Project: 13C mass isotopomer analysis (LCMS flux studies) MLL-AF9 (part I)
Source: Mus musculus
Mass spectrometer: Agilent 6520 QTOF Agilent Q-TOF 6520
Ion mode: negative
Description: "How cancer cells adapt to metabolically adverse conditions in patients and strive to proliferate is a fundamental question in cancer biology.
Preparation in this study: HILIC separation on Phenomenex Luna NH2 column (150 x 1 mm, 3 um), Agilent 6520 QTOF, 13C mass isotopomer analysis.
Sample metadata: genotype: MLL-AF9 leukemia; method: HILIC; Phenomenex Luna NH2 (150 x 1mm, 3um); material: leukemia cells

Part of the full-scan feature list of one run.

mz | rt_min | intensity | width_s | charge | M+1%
333.225 | 1.99 | 1.6e3 | 18 | - | -
870.679 | 1.99 | 1.5e3 | 20 | - | -
433.145 | 1.99 | 1.3e3 | 8 | - | -
693.650 | 2.01 | 3.8e3 | 9 | - | -
780.570 | 2.01 | 3.8e3 | 19 | - | -
793.309 | 2.01 | 3.2e3 | 11 | 1 | 64
798.568 | 2.01 | 3.1e3 | 16 | - | -
808.603 | 2.01 | 3.1e3 | 12 | 1 | 60
757.610 | 2.01 | 3.1e3 | 10 | 1 | 64
509.360 | 2.01 | 2.7e3 | 17 | 1 | 38
575.457 | 2.01 | 2.2e3 | 13 | - | -
574.493 | 2.01 | 2.2e3 | 19 | - | -
479.367 | 2.01 | 1.7e3 | 11 | - | -
770.575 | 2.01 | 1.4e3 | 11 | - | -
303.231 | 2.01 | 1.4e3 | 13 | - | -
649.632 | 2.01 | 1.3e3 | 10 | - | -
466.303 | 2.01 | 1.3e3 | 16 | - | -
623.571 | 2.01 | 1.2e3 | 11 | - | -
569.362 | 2.01 | 1.2e3 | 12 | - | -
313.079 | 2.02 | 4.5e3 | 26 | - | -
716.607 | 2.02 | 4.3e3 | 23 | - | -
673.527 | 2.02 | 4.2e3 | 12 | - | -
782.637 | 2.02 | 3.7e3 | 8 | - | -
459.364 | 2.02 | 3.2e3 | 18 | 1 | 30
794.562 | 2.02 | 3.2e3 | 17 | - | -
281.247 | 2.02 | 3.1e3 | 19 | - | -
832.616 | 2.02 | 2.2e3 | 20 | 1 | 71
810.660 | 2.02 | 2.1e3 | 8 | - | -
717.600 | 2.02 | 2.0e3 | 16 | - | -
577.445 | 2.02 | 1.9e3 | 8 | - | -
852.651 | 2.02 | 1.8e3 | 13 | 1 | 50
129.091 | 2.02 | 1.7e3 | 42 | - | -
441.276 | 2.02 | 1.4e3 | 5 | - | -
699.580 | 2.02 | 1.3e3 | 5 | - | -
429.318 | 2.02 | 1.3e3 | 9 | - | -
790.596 | 2.04 | 4.9e3 | 28 | - | -
792.583 | 2.04 | 3.3e3 | 29 | 1 | 59
410.275 | 2.04 | 3.0e3 | 9 | - | -
795.589 | 2.04 | 2.3e3 | 8 | - | -
772.583 | 2.04 | 2.0e3 | 20 | - | -
765.399 | 2.04 | 2.0e3 | 23 | 1 | 60
773.600 | 2.04 | 1.7e3 | 16 | 1 | 51
665.299 | 2.04 | 1.7e3 | 13 | 1 | 69
816.610 | 2.04 | 1.6e3 | 29 | 1 | 59
836.623 | 2.04 | 1.2e3 | 16 | 1 | 75
610.551 | 2.06 | 4.1e3 | 12 | - | -
827.603 | 2.06 | 2.9e3 | 9 | 1 | 64
648.626 | 2.06 | 2.4e3 | 13 | - | -
224.028 | 2.06 | 2.1e3 | 20 | - | -
134.894 | 2.06 | 2.0e3 | 26 | - | -
799.569 | 2.06 | 1.8e3 | 20 | 1 | 50
758.615 | 2.06 | 1.5e3 | 8 | - | -
862.659 | 2.06 | 1.4e3 | 16 | 1 | 67
785.664 | 2.06 | 1.2e3 | 21 | 1 | 75
797.567 | 2.07 | 3.6e3 | 26 | - | -
617.487 | 2.07 | 3.2e3 | 7 | - | -
611.551 | 2.07 | 2.8e3 | 16 | - | -
711.633 | 2.07 | 2.6e3 | 7 | - | -
408.274 | 2.07 | 2.3e3 | 4 | - | -
149.009 | 2.07 | 2.3e3 | 24 | - | -
591.313 | 2.07 | 1.9e3 | 18 | - | -
515.424 | 2.07 | 1.4e3 | 19 | - | -
794.310 | 2.07 | 1.4e3 | 6 | - | -
411.261 | 2.09 | 4.5e3 | 16 | - | -
867.186 | 2.09 | 3.1e3 | 12 | 1 | 79
791.599 | 2.09 | 2.8e3 | 26 | - | -
637.507 | 2.09 | 2.2e3 | 12 | - | -
667.606 | 2.11 | 3.3e3 | 10 | - | -
612.555 | 2.11 | 3.0e3 | 14 | - | -
591.320 | 2.11 | 2.0e3 | 8 | - | -
636.509 | 2.11 | 1.9e3 | 11 | - | -
738.541 | 2.11 | 1.5e3 | 18 | - | -
997.016 | 2.12 | 3.4e3 | 25 | - | -
755.546 | 2.12 | 3.1e3 | 14 | - | -
717.581 | 2.12 | 2.0e3 | 4 | - | -
601.366 | 2.12 | 1.6e3 | 10 | - | -
982.996 | 2.12 | 1.4e3 | 8 | - | -
599.366 | 2.14 | 3.3e3 | 19 | - | -
372.302 | 2.14 | 1.8e3 | 15 | - | -
447.353 | 2.14 | 1.4e3 | 7 | - | -
406.303 | 2.14 | 1.4e3 | 21 | - | -
528.319 | 2.16 | 5.0e3 | 14 | - | -
530.315 | 2.16 | 2.5e3 | 15 | - | -
739.539 | 2.16 | 1.8e3 | 10 | - | -
460.365 | 2.16 | 1.4e3 | 9 | - | -
377.295 | 2.16 | 1.4e3 | 9 | - | -
398.280 | 2.17 | 4.6e3 | 6 | - | -
736.580 | 2.17 | 2.3e3 | 19 | - | -
740.335 | 2.17 | 2.2e3 | 18 | 1 | 64
438.311 | 2.17 | 1.2e3 | 11 | - | -
639.517 | 2.19 | 2.2e3 | 18 | - | -
831.603 | 2.19 | 1.8e3 | 17 | - | -
982.987 | 2.19 | 1.7e3 | 20 | - | -
211.132 | 2.21 | 2.0e3 | 7 | - | -
721.634 | 2.21 | 1.6e3 | 18 | 1 | 51
738.339 | 2.22 | 4.1e3 | 18 | - | -
696.631 | 2.22 | 3.0e3 | 21 | 1 | 54
589.485 | 2.22 | 2.8e3 | 14 | - | -
855.974 | 2.22 | 1.4e3 | 15 | - | -
767.558 | 2.22 | 1.2e3 | 9 | - | -
713.426 | 2.22 | 1.2e3 | 12 | - | -
853.693 | 2.22 | 1.2e3 | 7 | - | -
739.336 | 2.24 | 5.0e3 | 18 | - | -
735.578 | 2.24 | 4.9e3 | 7 | - | -
645.559 | 2.24 | 3.0e3 | 13 | - | -
674.597 | 2.24 | 2.2e3 | 7 | - | -
647.510 | 2.24 | 1.6e3 | 5 | - | -
390.828 | 2.26 | 4.1e3 | 13 | - | -
424.789 | 2.26 | 3.2e3 | 13 | - | -
827.572 | 2.26 | 3.1e3 | 7 | 1 | 68
392.826 | 2.26 | 3.0e3 | 10 | - | -
422.794 | 2.26 | 2.8e3 | 13 | - | -
716.590 | 2.26 | 2.0e3 | 10 | - | -
756.556 | 2.26 | 1.6e3 | 14 | - | -
647.612 | 2.26 | 1.6e3 | 6 | - | -
699.600 | 2.26 | 1.5e3 | 10 | - | -
466.293 | 2.26 | 1.3e3 | 7 | - | -
616.549 | 2.27 | 4.8e3 | 11 | - | -
397.089 | 2.27 | 4.7e3 | 6 | - | -
753.556 | 2.27 | 4.7e3 | 26 | 1 | 61
805.981 | 2.27 | 4.1e3 | 11 | - | -
695.172 | 2.27 | 4.1e3 | 9 | 1 | 60
388.831 | 2.27 | 3.5e3 | 14 | - | -
749.583 | 2.27 | 2.8e3 | 9 | - | -
469.113 | 2.27 | 2.6e3 | 10 | 1 | 47
426.787 | 2.27 | 2.6e3 | 14 | - | -
589.170 | 2.27 | 2.5e3 | 12 | 1 | 56
698.614 | 2.27 | 2.3e3 | 18 | - | -
650.455 | 2.27 | 2.2e3 | 8 | - | -
705.994 | 2.27 | 1.8e3 | 15 | - | -
727.991 | 2.27 | 1.8e3 | 14 | - | -
747.375 | 2.27 | 1.8e3 | 17 | - | -
428.785 | 2.27 | 1.3e3 | 15 | - | -
640.575 | 2.29 | 4.8e3 | 14 | - | -
463.351 | 2.29 | 4.1e3 | 6 | - | -
383.062 | 2.29 | 4.1e3 | 10 | - | -
575.116 | 2.29 | 3.1e3 | 7 | 1 | 44
385.064 | 2.29 | 2.6e3 | 7 | - | -
829.557 | 2.29 | 2.3e3 | 4 | - | -
386.829 | 2.29 | 1.8e3 | 10 | - | -
457.058 | 2.29 | 1.8e3 | 7 | - | -
591.480 | 2.29 | 1.6e3 | 12 | - | -
116.928 | 2.29 | 1.4e3 | 17 | - | -
456.060 | 2.29 | 1.4e3 | 4 | - | -
539.140 | 2.31 | 2.8e3 | 5 | - | -
455.322 | 2.31 | 2.5e3 | 10 | - | -
249.158 | 2.31 | 2.0e3 | 6 | - | -
729.564 | 2.31 | 1.9e3 | 9 | - | -
719.210 | 2.31 | 1.4e3 | 4 | - | -
713.183 | 2.32 | 4.6e3 | 8 | 1 | 51
369.240 | 2.32 | 4.5e3 | 26 | - | -
401.049 | 2.32 | 4.0e3 | 7 | - | -
600.334 | 2.32 | 3.5e3 | 5 | - | -
581.070 | 2.32 | 3.4e3 | 6 | - | -
659.198 | 2.32 | 3.4e3 | 7 | - | -
211.078 | 2.32 | 3.1e3 | 6 | - | -
419.085 | 2.32 | 2.7e3 | 5 | - | -
595.124 | 2.32 | 2.2e3 | 4 | - | -
319.096 | 2.32 | 2.2e3 | 4 | - | -
638.599 | 2.32 | 2.0e3 | 8 | - | -
773.153 | 2.32 | 1.9e3 | 7 | - | -
420.327 | 2.32 | 1.9e3 | 6 | - | -
653.093 | 2.32 | 1.8e3 | 5 | - | -
349.079 | 2.32 | 1.7e3 | 6 | - | -
594.128 | 2.32 | 1.7e3 | 4 | - | -
93.035 | 2.32 | 1.4e3 | 8 | - | -
478.295 | 2.34 | 4.1e3 | 5 | - | -
224.068 | 2.34 | 3.3e3 | 6 | - | -
1037.671 | 2.34 | 3.3e3 | 5 | 1 | 60
236.176 | 2.34 | 3.3e3 | 4 | - | -
844.947 | 2.34 | 3.1e3 | 4 | - | -
628.369 | 2.34 | 3.1e3 | 5 | - | -
281.246 | 2.34 | 2.9e3 | 6 | - | -
479.368 | 2.34 | 2.7e3 | 6 | - | -
694.955 | 2.34 | 2.5e3 | 7 | - | -
794.949 | 2.34 | 2.4e3 | 7 | - | -
626.351 | 2.34 | 2.3e3 | 5 | - | -
515.307 | 2.34 | 2.2e3 | 4 | - | -
1049.654 | 2.34 | 2.2e3 | 4 | - | -
1079.678 | 2.34 | 2.2e3 | 4 | - | -
580.081 | 2.34 | 2.0e3 | 8 | - | -
483.307 | 2.34 | 2.0e3 | 4 | - | -
372.164 | 2.34 | 1.9e3 | 4 | - | -
590.257 | 2.36 | 5.0e3 | 6 | - | -
616.286 | 2.36 | 3.6e3 | 7 | 1 | 39
850.548 | 2.36 | 3.0e3 | 9 | - | -
944.942 | 2.36 | 2.7e3 | 5 | - | -
744.951 | 2.36 | 2.2e3 | 6 | - | -
644.960 | 2.36 | 1.9e3 | 8 | - | -
994.936 | 2.36 | 1.8e3 | 5 | - | -
730.560 | 2.36 | 1.8e3 | 24 | - | -
594.962 | 2.36 | 1.5e3 | 10 | - | -
488.290 | 2.36 | 1.3e3 | 6 | - | -
574.296 | 2.37 | 3.4e3 | 8 | - | -
682.425 | 2.37 | 3.4e3 | 11 | 1 | 48
134.046 | 2.37 | 3.1e3 | 7 | - | -
356.102 | 2.37 | 2.4e3 | 8 | - | -
592.254 | 2.37 | 1.8e3 | 6 | - | -
610.403 | 2.37 | 1.5e3 | 6 | - | -
544.966 | 2.37 | 1.4e3 | 11 | - | -
